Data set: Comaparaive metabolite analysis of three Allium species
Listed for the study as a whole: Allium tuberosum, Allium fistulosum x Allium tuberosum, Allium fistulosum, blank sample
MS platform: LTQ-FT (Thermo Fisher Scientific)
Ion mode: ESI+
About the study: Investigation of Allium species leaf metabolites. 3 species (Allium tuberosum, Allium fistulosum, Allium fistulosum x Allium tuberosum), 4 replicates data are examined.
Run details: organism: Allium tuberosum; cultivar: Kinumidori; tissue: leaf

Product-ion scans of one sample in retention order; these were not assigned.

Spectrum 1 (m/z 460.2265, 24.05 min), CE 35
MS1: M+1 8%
```
426.9869 / 761
429.0359 / 2312
441.9804 / 9999
443.9604 / 1404
```

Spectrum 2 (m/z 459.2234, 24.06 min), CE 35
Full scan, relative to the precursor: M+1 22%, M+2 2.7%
```
144.1697 / 2232
288.2012 / 4231
322.3326 / 2394
373.0611 / 9193
399.1514 / 2656
415.3093 / 7904
440.2877 / 1844
441.1490 / 9999
442.9872 / 9657
444.0746 / 3435
```

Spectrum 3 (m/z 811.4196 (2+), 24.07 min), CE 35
```
666.1031 / 1628
680.1140 / 5244
681.0810 / 885
722.3499 / 871
736.5806 / 9999
737.5048 / 1782
788.1382 / 1811
793.2796 / 747
1164.5649 / 1538
1165.5746 / 926
```

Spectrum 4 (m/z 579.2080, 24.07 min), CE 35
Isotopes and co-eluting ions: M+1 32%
```
307.2394 / 956
335.2468 / 814
367.2234 / 3737
547.3113 / 2353
549.3332 / 9999
550.0491 / 5829
556.5812 / 927
561.1991 / 1836
569.5469 / 9599
570.5258 / 1896
```

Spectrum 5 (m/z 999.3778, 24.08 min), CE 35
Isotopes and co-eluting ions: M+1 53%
```
743.1917 / 1071
787.2134 / 1692
805.1212 / 3247
812.1853 / 9999
813.2357 / 3776
819.1271 / 3003
837.1251 / 4743
967.4020 / 1803
980.4016 / 997
981.3575 / 1806
```

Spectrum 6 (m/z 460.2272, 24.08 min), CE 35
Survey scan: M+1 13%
```
412.9698 / 608
427.0311 / 940
428.9636 / 2126
441.9664 / 9999
443.9349 / 1721
```

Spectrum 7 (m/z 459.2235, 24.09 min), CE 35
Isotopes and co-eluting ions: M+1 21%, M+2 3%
```
211.2668 / 2196
306.9626 / 2571
373.2232 / 9989
398.9761 / 2802
413.0602 / 2859
415.0112 / 5952
441.1311 / 9999
442.1393 / 1852
443.0025 / 4826
456.2946 / 1806
```

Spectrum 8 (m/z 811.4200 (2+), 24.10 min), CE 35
```
665.8893 / 1543
679.8096 / 4077
680.5202 / 4753
722.6562 / 2095
727.9046 / 1330
736.3716 / 9999
737.0587 / 9120
788.1262 / 2863
1164.5148 / 3032
1165.6172 / 1791
```

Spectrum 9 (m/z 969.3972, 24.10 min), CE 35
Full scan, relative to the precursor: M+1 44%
```
645.2077 / 1749
757.2350 / 4011
775.3388 / 4682
789.3748 / 2605
807.1946 / 6835
814.2910 / 970
846.2971 / 1240
919.2779 / 6064
937.3153 / 9999
951.0056 / 3830
```

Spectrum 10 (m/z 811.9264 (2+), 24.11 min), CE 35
```
666.4544 / 1711
680.2603 / 5263
681.0228 / 1897
723.0301 / 1687
736.8008 / 9999
737.5054 / 4006
788.3791 / 1515
789.0680 / 1103
793.6827 / 1178
1165.6016 / 2015
```

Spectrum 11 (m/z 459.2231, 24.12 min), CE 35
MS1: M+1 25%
```
373.2118 / 7172
398.9846 / 3808
413.3078 / 3794
415.2289 / 9999
440.7818 / 6635
441.4165 / 4067
442.3434 / 3584
443.1013 / 6005
443.9090 / 6415
444.9391 / 2785
```

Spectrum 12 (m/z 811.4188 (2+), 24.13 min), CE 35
```
665.8365 / 716
666.5930 / 723
680.0933 / 4687
722.5212 / 1543
736.5883 / 9999
737.5143 / 2095
788.1851 / 1864
987.5669 / 740
1164.5430 / 1592
1165.5894 / 768
```

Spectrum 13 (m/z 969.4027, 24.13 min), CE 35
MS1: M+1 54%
```
613.1954 / 1711
645.3439 / 1583
757.2840 / 2951
775.3024 / 5600
789.1585 / 2400
807.2709 / 6928
814.2391 / 1551
919.3495 / 5034
937.2264 / 9999
951.1569 / 3591
```

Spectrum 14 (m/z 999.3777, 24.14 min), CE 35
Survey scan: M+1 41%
```
684.2219 / 1433
787.1675 / 3632
805.1835 / 5244
812.2112 / 4231
813.2852 / 2678
819.0486 / 7480
837.2668 / 9999
967.2325 / 4172
980.3787 / 1545
981.2640 / 2383
```

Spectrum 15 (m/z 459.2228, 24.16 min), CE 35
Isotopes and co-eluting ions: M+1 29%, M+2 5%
```
373.0460 / 6176
398.9466 / 1791
415.1334 / 3012
417.0608 / 2495
427.1171 / 1969
430.8443 / 3547
441.1537 / 9999
441.8809 / 1860
442.8882 / 4877
444.0548 / 2387
```

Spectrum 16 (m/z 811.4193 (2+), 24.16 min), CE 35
```
666.1577 / 1572
679.8885 / 2668
680.5429 / 2827
722.6611 / 1507
736.5919 / 9999
737.5014 / 2207
787.8673 / 1171
788.6072 / 1252
1065.5149 / 929
1164.5144 / 1528
```

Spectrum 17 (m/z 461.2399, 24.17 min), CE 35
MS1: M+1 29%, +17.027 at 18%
```
195.1861 / 1189
213.1256 / 3476
248.9993 / 719
417.2680 / 1217
425.0771 / 873
427.9586 / 861
429.9206 / 1981
442.4696 / 2529
443.0918 / 9999
444.9131 / 1318
```

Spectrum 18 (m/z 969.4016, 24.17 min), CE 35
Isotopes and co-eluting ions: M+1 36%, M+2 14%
```
613.2469 / 3022
645.1949 / 2024
757.2562 / 1887
775.2388 / 6391
789.2150 / 1350
807.2593 / 6664
814.2312 / 1125
919.3690 / 2724
937.2903 / 9999
951.2338 / 2193
```

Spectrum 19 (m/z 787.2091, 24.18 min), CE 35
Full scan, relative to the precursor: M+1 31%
```
339.3173 / 3967
462.3175 / 4279
706.2911 / 7016
733.1509 / 3344
742.3199 / 4035
743.1192 / 6899
755.0865 / 9789
759.0792 / 6284
768.4493 / 7475
769.2812 / 9999
```

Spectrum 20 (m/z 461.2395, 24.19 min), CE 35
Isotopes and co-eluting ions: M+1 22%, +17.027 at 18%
```
177.2263 / 8022
195.0711 / 5297
213.2123 / 9999
230.9134 / 837
248.8616 / 2712
303.2831 / 930
407.2119 / 1131
417.0127 / 968
425.1259 / 2008
442.8807 / 8412
```

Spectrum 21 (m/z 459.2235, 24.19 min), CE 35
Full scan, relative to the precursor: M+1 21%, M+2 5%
```
210.9695 / 4406
357.1419 / 3679
372.8434 / 4272
415.2665 / 5883
427.3402 / 3520
431.2560 / 3335
440.8561 / 8525
442.4344 / 5566
443.1526 / 9999
444.1190 / 3195
```

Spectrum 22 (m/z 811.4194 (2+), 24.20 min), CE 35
```
666.1058 / 1147
680.1294 / 4875
722.6328 / 1216
736.5972 / 9999
737.4852 / 2370
787.8552 / 1102
788.6490 / 906
793.3234 / 829
1164.5132 / 1511
1165.5295 / 928
```

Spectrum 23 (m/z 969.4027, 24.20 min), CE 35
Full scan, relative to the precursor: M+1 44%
```
613.2141 / 3349
645.1555 / 3008
652.2585 / 655
757.3061 / 1557
775.2489 / 6879
807.2400 / 7411
814.0998 / 825
919.4267 / 1739
937.2164 / 9999
951.4083 / 734
```

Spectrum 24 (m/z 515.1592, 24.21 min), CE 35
```
267.1655 / 920
309.2099 / 435
429.0951 / 1872
471.0706 / 9999
```

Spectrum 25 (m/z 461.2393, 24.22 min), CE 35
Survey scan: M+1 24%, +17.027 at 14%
```
195.1607 / 6083
213.1018 / 9999
231.0242 / 1045
249.0777 / 2418
303.2264 / 1688
407.1747 / 1566
417.2254 / 893
425.2426 / 1400
442.8183 / 6410
445.0252 / 428
```

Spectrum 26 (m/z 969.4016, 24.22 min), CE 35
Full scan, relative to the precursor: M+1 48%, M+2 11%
```
613.2012 / 3928
645.2020 / 2690
684.2579 / 532
757.2708 / 808
775.1450 / 7714
807.1327 / 7411
814.3417 / 1269
901.1981 / 681
919.4509 / 834
937.3193 / 9999
```

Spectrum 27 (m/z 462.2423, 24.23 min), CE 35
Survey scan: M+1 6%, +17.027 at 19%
```
178.1446 / 700
213.1033 / 435
214.2088 / 702
417.9727 / 474
426.1875 / 602
429.1156 / 617
431.0827 / 1357
443.9159 / 9999
445.8902 / 820
```

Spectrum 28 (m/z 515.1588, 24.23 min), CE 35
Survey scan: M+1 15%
```
267.1288 / 882
429.2233 / 1882
471.1455 / 9999
```

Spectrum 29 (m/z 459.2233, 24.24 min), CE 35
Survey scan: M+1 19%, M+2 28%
```
193.0504 / 2502
339.2625 / 2489
372.9785 / 4355
399.0631 / 4296
412.9732 / 2234
415.2186 / 5097
417.2478 / 3674
433.8133 / 2149
441.2904 / 9999
443.1007 / 4365
```

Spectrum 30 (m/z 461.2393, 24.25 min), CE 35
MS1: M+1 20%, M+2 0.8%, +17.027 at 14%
```
177.1243 / 9999
195.1335 / 6508
213.0215 / 9179
230.9659 / 882
249.0594 / 2871
303.1294 / 939
407.2199 / 967
425.1592 / 1579
442.3918 / 1246
443.0786 / 6415
```

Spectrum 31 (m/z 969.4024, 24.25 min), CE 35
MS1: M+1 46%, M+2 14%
```
613.2114 / 4079
645.2507 / 2661
652.2628 / 710
757.4050 / 763
774.7139 / 969
775.4019 / 7485
807.3087 / 8285
814.4292 / 841
919.4014 / 909
937.2141 / 9999
```

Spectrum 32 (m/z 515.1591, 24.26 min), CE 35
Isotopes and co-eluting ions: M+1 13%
```
267.0737 / 934
429.2209 / 1903
471.1504 / 9999
```

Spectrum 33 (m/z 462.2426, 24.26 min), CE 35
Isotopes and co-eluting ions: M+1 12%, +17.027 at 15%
```
177.1763 / 1016
178.2116 / 667
213.1012 / 569
214.1861 / 643
426.2708 / 745
429.0898 / 1053
431.0957 / 1339
443.9428 / 9999
445.9262 / 1470
447.1875 / 485
```

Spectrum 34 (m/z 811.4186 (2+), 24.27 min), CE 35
```
665.8306 / 773
666.5428 / 757
680.0794 / 5654
681.0646 / 907
722.6333 / 1256
736.5802 / 9999
737.4979 / 2136
788.1910 / 1998
1164.5524 / 1759
1165.5701 / 1033
```

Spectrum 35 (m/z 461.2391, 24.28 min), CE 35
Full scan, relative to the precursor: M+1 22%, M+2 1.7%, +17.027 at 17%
```
177.1919 / 9999
195.1347 / 5737
213.0644 / 9521
231.0689 / 653
248.8386 / 2307
303.2558 / 688
407.2653 / 1087
417.0329 / 444
424.9248 / 1050
443.0260 / 5922
```

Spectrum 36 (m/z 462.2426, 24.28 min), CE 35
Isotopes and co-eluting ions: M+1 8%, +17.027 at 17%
```
177.1698 / 620
196.1291 / 484
213.1456 / 716
214.1796 / 557
429.0681 / 826
431.0987 / 1269
443.9348 / 9999
445.9816 / 1343
```

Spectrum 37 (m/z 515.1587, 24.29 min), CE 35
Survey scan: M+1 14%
```
267.2126 / 1160
429.0589 / 2010
471.0739 / 9999
```

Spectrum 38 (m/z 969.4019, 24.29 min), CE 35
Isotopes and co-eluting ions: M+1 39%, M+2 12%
```
613.2798 / 3403
645.1164 / 2856
757.2728 / 853
775.1671 / 9613
807.1478 / 9242
814.3097 / 1074
846.1101 / 776
919.4007 / 930
936.6091 / 1359
937.3559 / 9999
```

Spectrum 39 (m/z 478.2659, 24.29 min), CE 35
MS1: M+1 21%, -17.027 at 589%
```
241.1999 / 2175
273.9772 / 2278
311.7835 / 2184
389.7769 / 4606
434.3857 / 4321
446.3669 / 3266
450.2391 / 6650
459.6927 / 2215
460.4019 / 9999
469.4138 / 4746
```

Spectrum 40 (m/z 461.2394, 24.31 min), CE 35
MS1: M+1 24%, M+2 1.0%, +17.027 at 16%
```
177.2291 / 9970
195.0689 / 4685
213.1167 / 9999
231.0284 / 870
248.9222 / 2477
303.2124 / 953
381.2131 / 587
407.2765 / 912
425.2810 / 2358
442.9595 / 5361
```

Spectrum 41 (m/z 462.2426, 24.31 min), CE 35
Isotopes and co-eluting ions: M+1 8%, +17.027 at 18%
```
214.1320 / 530
428.9753 / 935
430.9815 / 1781
443.9792 / 9999
446.0179 / 1623
```

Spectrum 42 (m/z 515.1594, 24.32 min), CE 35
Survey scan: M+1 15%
```
267.1066 / 1539
429.1196 / 2658
471.1045 / 9999
```

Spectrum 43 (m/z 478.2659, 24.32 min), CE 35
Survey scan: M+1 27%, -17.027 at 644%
```
366.0070 / 2727
385.3409 / 3098
416.3396 / 2568
418.3885 / 2934
432.1550 / 4316
434.1980 / 3137
450.4708 / 3120
460.0930 / 9999
462.0580 / 2488
468.8457 / 2863
```

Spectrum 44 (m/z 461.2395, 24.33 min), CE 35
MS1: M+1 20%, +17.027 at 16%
```
177.2143 / 9687
195.1930 / 5727
213.1629 / 9999
231.0267 / 782
249.0287 / 2800
303.2070 / 1350
417.1262 / 970
424.9792 / 1776
442.3647 / 1185
443.0864 / 5078
```

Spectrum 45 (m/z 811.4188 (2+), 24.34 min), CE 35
```
666.0849 / 1225
680.0905 / 4460
680.9676 / 1157
722.6895 / 1579
736.5565 / 9999
737.5066 / 1914
788.1790 / 1907
1065.5671 / 763
1164.5872 / 1824
1165.5364 / 971
```

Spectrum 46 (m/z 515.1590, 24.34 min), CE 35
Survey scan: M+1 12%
```
267.0716 / 2364
429.1248 / 3781
470.5516 / 597
471.1569 / 9999
```

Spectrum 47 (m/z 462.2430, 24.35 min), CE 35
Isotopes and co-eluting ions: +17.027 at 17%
```
418.1151 / 446
429.0526 / 691
430.9800 / 1570
443.9141 / 9999
446.0239 / 1703
447.0973 / 413
```

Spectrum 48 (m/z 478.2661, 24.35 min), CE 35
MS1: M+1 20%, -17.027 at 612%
```
316.2395 / 2151
348.0621 / 2912
350.3035 / 3527
388.0146 / 3532
434.0968 / 9999
437.2532 / 1871
442.0069 / 3488
442.9975 / 2688
450.0844 / 2389
460.1597 / 9135
```

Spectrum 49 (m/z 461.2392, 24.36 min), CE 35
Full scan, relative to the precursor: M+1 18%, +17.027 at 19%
```
195.1916 / 4621
213.2205 / 9999
249.0132 / 1744
407.2388 / 1102
417.0978 / 1953
424.9533 / 1888
430.0690 / 1052
442.4585 / 2390
443.0811 / 7997
445.0296 / 1066
```

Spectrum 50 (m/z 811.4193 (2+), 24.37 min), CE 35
```
665.8980 / 882
679.7833 / 2680
680.5173 / 3381
722.6608 / 1417
736.6277 / 9999
737.5543 / 1894
788.1454 / 1710
801.6411 / 725
1164.6025 / 1715
1165.5754 / 973
```

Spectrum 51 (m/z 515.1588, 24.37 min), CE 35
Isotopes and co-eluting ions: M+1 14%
```
265.0994 / 547
267.1111 / 2602
327.0811 / 410
411.1989 / 627
429.1415 / 6098
470.4339 / 1007
471.1352 / 9999
497.0696 / 415
```

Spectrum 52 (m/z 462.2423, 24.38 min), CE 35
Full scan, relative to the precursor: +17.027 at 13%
```
417.9924 / 579
428.8714 / 586
431.0518 / 1507
443.9479 / 9999
446.0226 / 1205
```

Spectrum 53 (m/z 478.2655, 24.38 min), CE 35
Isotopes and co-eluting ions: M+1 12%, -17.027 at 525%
```
194.9624 / 1272
316.2573 / 1797
388.1497 / 2522
392.1323 / 1282
434.1826 / 5556
443.1797 / 5912
447.9513 / 1222
460.1472 / 9999
460.9879 / 2149
468.8122 / 1625
```

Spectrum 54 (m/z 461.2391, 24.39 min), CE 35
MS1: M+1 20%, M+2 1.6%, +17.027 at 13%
```
177.1854 / 7367
195.2466 / 3828
213.0619 / 8730
249.1250 / 931
407.1325 / 1007
417.2122 / 1422
425.1048 / 1732
429.9825 / 1645
442.3025 / 2500
442.9588 / 9999
```

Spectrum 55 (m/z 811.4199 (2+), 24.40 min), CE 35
```
680.0906 / 4599
681.0074 / 952
722.6572 / 1159
736.6099 / 9999
737.5472 / 1437
787.8854 / 785
788.5961 / 1083
793.2322 / 767
1065.5493 / 748
1164.5476 / 1405
```

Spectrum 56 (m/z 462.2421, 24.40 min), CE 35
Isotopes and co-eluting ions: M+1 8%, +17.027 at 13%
```
333.0441 / 575
418.1892 / 533
429.1699 / 896
431.0363 / 1716
443.9376 / 9999
445.9253 / 1581
```

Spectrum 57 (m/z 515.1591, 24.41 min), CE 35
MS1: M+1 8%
```
265.1434 / 617
267.1253 / 2436
429.0632 / 6850
471.1578 / 9999
497.2294 / 589
```

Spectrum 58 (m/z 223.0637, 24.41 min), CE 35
```
207.0328 / 9999
208.9377 / 785
```

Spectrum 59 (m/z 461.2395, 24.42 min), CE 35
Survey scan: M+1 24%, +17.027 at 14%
```
177.2050 / 3523
195.1470 / 1537
213.0964 / 5043
249.0238 / 531
417.0759 / 1603
425.2112 / 658
428.1252 / 846
429.8823 / 1864
442.8812 / 9999
444.9193 / 1015
```

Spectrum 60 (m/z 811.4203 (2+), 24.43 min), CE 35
```
666.1328 / 1991
679.8917 / 4809
680.5530 / 4711
722.6422 / 1902
736.3177 / 9140
737.0255 / 9999
788.1523 / 3115
793.6440 / 1328
1164.5225 / 2903
1165.5436 / 1859
```

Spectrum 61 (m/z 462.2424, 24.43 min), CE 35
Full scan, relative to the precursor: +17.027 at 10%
```
332.9431 / 677
415.0866 / 490
429.1403 / 613
431.1903 / 803
443.9895 / 9999
446.0306 / 1207
```

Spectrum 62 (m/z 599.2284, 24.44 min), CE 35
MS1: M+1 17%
```
389.0977 / 936
407.0867 / 1616
545.0856 / 788
558.1776 / 928
563.0447 / 9999
576.5320 / 737
580.2493 / 2346
581.1288 / 6308
582.1570 / 861
587.6942 / 692
```

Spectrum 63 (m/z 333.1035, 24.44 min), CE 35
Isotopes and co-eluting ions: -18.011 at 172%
```
221.1190 / 1621
287.1702 / 3652
304.2132 / 3496
305.0959 / 2376
305.9191 / 2573
314.0605 / 2038
315.0789 / 5454
317.0351 / 2246
318.0472 / 9999
326.0356 / 1681
```

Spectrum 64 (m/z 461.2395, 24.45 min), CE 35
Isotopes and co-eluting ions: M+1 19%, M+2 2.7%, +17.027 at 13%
```
177.2095 / 2124
195.1982 / 693
213.0783 / 4194
303.2086 / 408
417.1374 / 1150
425.0576 / 587
428.0055 / 715
429.9605 / 1854
442.8728 / 9999
444.9174 / 1301
```

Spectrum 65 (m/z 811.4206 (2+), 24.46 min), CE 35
```
666.1093 / 1000
680.1022 / 4592
681.0680 / 1034
722.7071 / 1266
736.5920 / 9999
737.5729 / 2135
788.1309 / 2247
1065.4727 / 648
1164.5472 / 1695
1165.5845 / 1036
```

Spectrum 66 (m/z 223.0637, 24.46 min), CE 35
```
207.1064 / 9999
209.0688 / 777
```

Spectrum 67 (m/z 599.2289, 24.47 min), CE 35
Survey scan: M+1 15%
```
351.0090 / 597
407.2057 / 1586
436.3239 / 638
437.2834 / 556
448.1198 / 648
478.2350 / 597
553.1361 / 1190
554.0466 / 696
563.0610 / 7538
581.0775 / 9999
```

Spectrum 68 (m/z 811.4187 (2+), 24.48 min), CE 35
```
666.1214 / 1255
679.8870 / 3152
680.5383 / 2780
722.6387 / 1363
736.5950 / 9999
737.5356 / 2549
788.0871 / 2070
793.6266 / 884
1164.5574 / 1621
1165.5732 / 896
```

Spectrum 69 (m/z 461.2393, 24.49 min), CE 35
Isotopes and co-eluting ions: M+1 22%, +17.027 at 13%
```
177.2051 / 1432
195.1115 / 795
213.2147 / 3066
374.9542 / 404
417.1588 / 1096
425.2620 / 481
427.9551 / 625
429.9787 / 1560
442.9307 / 9999
445.0169 / 1968
```

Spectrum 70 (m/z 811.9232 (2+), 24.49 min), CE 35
```
666.2137 / 1200
680.0049 / 1590
680.6049 / 3947
722.8553 / 1056
736.8421 / 9999
737.6463 / 3296
788.5773 / 2185
794.0444 / 776
1165.6000 / 1767
1222.5458 / 732
```

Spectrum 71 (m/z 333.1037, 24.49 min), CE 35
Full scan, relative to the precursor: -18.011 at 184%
```
233.1361 / 2522
287.0499 / 2461
289.1818 / 2025
305.0528 / 5512
305.9977 / 2524
308.1033 / 2815
312.0886 / 2281
315.3059 / 6679
317.0157 / 2470
318.0132 / 9999
```

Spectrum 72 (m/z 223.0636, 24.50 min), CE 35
```
207.0647 / 9999
209.0490 / 726
```

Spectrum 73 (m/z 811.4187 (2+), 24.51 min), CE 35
```
665.8339 / 728
680.0900 / 4262
680.9970 / 764
722.6478 / 1107
736.6394 / 9999
737.5461 / 1460
787.8430 / 931
788.5170 / 709
1164.5938 / 1455
1165.5796 / 932
```

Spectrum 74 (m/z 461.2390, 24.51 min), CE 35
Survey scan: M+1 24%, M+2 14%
```
177.1986 / 525
213.0689 / 2164
219.1824 / 443
303.2395 / 610
417.1799 / 926
425.2468 / 448
428.1064 / 472
429.9056 / 2385
442.8934 / 9999
444.9711 / 1385
```

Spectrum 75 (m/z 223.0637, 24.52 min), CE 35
```
207.0320 / 9999
209.0045 / 790
```

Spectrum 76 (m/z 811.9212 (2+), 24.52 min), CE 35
```
666.2766 / 1010
680.3315 / 3911
681.0864 / 1459
723.0781 / 1261
736.9814 / 9999
737.9679 / 1133
788.5839 / 2059
793.6599 / 702
1165.6392 / 1341
1222.6147 / 687
```

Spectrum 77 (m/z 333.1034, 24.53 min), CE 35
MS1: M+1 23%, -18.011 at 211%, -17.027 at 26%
```
287.1962 / 4834
304.0343 / 2029
304.9244 / 2519
305.8111 / 3388
307.2237 / 1992
307.9364 / 3552
310.8727 / 2510
315.1942 / 5385
317.3129 / 3034
318.1148 / 9999
```

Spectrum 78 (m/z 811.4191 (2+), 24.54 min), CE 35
```
665.8364 / 889
680.1229 / 5019
681.0746 / 839
722.6788 / 1354
736.6083 / 9999
737.4758 / 1345
788.1879 / 1831
793.2806 / 991
1164.5940 / 1691
1165.6636 / 967
```

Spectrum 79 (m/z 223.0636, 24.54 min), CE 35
```
207.0582 / 9999
209.0193 / 768
```

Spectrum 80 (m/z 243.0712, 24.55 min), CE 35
```
186.0676 / 2165
187.1713 / 2539
197.1060 / 4035
199.0529 / 4597
201.1022 / 2287
202.0735 / 2514
207.0981 / 4021
215.2234 / 3210
221.9889 / 1778
225.1370 / 9999
```

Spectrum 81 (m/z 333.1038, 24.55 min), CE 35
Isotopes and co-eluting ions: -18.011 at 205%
```
221.0322 / 2619
263.0069 / 1961
289.1574 / 3044
305.1214 / 2768
305.8405 / 2407
307.8672 / 3496
314.3635 / 3811
315.1999 / 8212
317.8864 / 9999
331.0334 / 2362
```

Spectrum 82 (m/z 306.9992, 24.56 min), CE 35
```
262.8979 / 2990
265.0344 / 2805
266.0905 / 9999
271.2550 / 1361
278.8482 / 2622
283.9858 / 2217
288.2775 / 3515
289.2307 / 3403
290.9585 / 1560
292.1285 / 1874
```

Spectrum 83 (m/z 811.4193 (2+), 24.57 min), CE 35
```
666.5058 / 995
680.0911 / 5087
681.0046 / 1126
722.7568 / 1514
736.5963 / 9999
737.5238 / 2136
787.8426 / 1053
788.6151 / 1512
1164.5049 / 1809
1165.5823 / 973
```

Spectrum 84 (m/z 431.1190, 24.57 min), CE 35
```
141.0293 / 866
165.0760 / 887
183.0714 / 9999
225.1725 / 504
249.0992 / 566
291.1190 / 472
399.1412 / 2447
413.0812 / 2162
415.0271 / 3300
```

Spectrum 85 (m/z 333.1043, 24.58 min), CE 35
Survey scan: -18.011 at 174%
```
287.1143 / 4819
289.1069 / 2934
305.0820 / 2632
307.8494 / 4729
314.8870 / 9999
316.9369 / 2419
317.9873 / 8310
319.0028 / 4873
324.0338 / 5112
329.6624 / 2069
```

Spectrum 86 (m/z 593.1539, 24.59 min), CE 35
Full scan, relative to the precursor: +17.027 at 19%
```
381.2981 / 2192
413.3022 / 2400
421.1898 / 2245
430.2579 / 4165
431.2947 / 9999
548.4355 / 2915
556.9872 / 2095
574.1810 / 5161
575.2518 / 5336
577.0287 / 2347
```

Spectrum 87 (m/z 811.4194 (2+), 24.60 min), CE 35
```
666.0670 / 1199
679.8801 / 2905
680.5555 / 2766
722.6017 / 1500
736.5932 / 9999
737.5007 / 1994
787.8912 / 1136
788.5746 / 1344
1164.5483 / 1926
1165.6370 / 933
```

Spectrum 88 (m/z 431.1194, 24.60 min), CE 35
```
141.1441 / 691
165.1289 / 709
183.0886 / 9999
225.2078 / 496
249.1446 / 517
291.0600 / 503
399.0073 / 1650
413.1536 / 1597
415.0108 / 2241
```

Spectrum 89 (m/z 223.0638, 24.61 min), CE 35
```
207.0502 / 9999
209.0356 / 837
```

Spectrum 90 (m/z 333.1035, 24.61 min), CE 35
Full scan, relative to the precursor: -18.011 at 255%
```
287.0346 / 4099
289.0182 / 1620
291.7480 / 3662
303.9132 / 2810
305.0648 / 5122
307.9188 / 5102
315.2854 / 4123
317.0041 / 2156
317.9313 / 9999
330.1257 / 2004
```

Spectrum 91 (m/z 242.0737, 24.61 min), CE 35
```
110.0473 / 1048
196.1491 / 1277
197.0148 / 1565
201.1009 / 9999
204.1085 / 3410
205.0961 / 1448
213.0438 / 939
224.0899 / 5839
227.0143 / 1096
232.8651 / 1399
```

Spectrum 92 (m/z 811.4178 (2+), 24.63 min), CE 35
```
666.0582 / 1433
680.0982 / 4975
681.1091 / 718
722.6197 / 1274
736.6125 / 9999
737.4892 / 1985
788.1412 / 1626
1065.5057 / 704
1164.6042 / 1739
1165.6069 / 1017
```

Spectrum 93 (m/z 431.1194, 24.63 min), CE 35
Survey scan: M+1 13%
```
141.1394 / 692
165.1419 / 799
183.0493 / 9999
225.1254 / 509
249.1211 / 580
291.1113 / 509
399.0539 / 1515
413.0354 / 1612
415.0454 / 1916
```

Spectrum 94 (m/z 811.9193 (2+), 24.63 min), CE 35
```
666.2250 / 1354
680.2889 / 5790
681.1430 / 1610
722.8191 / 1214
736.8318 / 9999
737.4865 / 4460
788.5673 / 2624
793.6819 / 1276
802.1534 / 978
1165.5376 / 2224
```

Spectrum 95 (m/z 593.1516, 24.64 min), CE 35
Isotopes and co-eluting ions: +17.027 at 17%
```
381.3471 / 1811
382.9626 / 2622
413.3002 / 2281
430.2314 / 6103
431.1973 / 9999
511.6210 / 2044
574.2414 / 3723
575.1791 / 6679
576.3889 / 2846
577.2920 / 2658
```

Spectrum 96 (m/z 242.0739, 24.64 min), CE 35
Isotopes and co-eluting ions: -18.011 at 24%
```
185.2299 / 2812
197.9661 / 4638
201.2090 / 9999
203.1207 / 2705
204.0283 / 3032
212.9598 / 4096
214.1624 / 8710
219.1201 / 3994
221.1275 / 2120
224.1756 / 7665
```

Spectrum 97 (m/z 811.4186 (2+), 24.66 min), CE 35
```
666.0948 / 1341
680.0991 / 4353
681.0462 / 828
723.0524 / 884
736.6163 / 9999
737.5834 / 1315
787.8720 / 820
788.6027 / 1059
1164.5491 / 1617
1165.5173 / 818
```

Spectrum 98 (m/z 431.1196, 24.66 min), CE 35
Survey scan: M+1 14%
```
141.1344 / 698
165.1458 / 887
183.1072 / 9999
225.1862 / 414
249.1559 / 546
291.1112 / 453
399.0254 / 1672
413.0439 / 1972
414.9976 / 2492
```

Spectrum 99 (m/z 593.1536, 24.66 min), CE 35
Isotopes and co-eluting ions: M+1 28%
```
381.1555 / 3535
383.1919 / 3369
395.1697 / 2834
430.0870 / 4985
431.1877 / 9999
529.1862 / 2583
549.3339 / 2121
574.4128 / 4775
575.3870 / 4970
576.7798 / 3230
```

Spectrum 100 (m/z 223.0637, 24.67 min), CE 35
```
207.0366 / 9999
208.9760 / 818
```
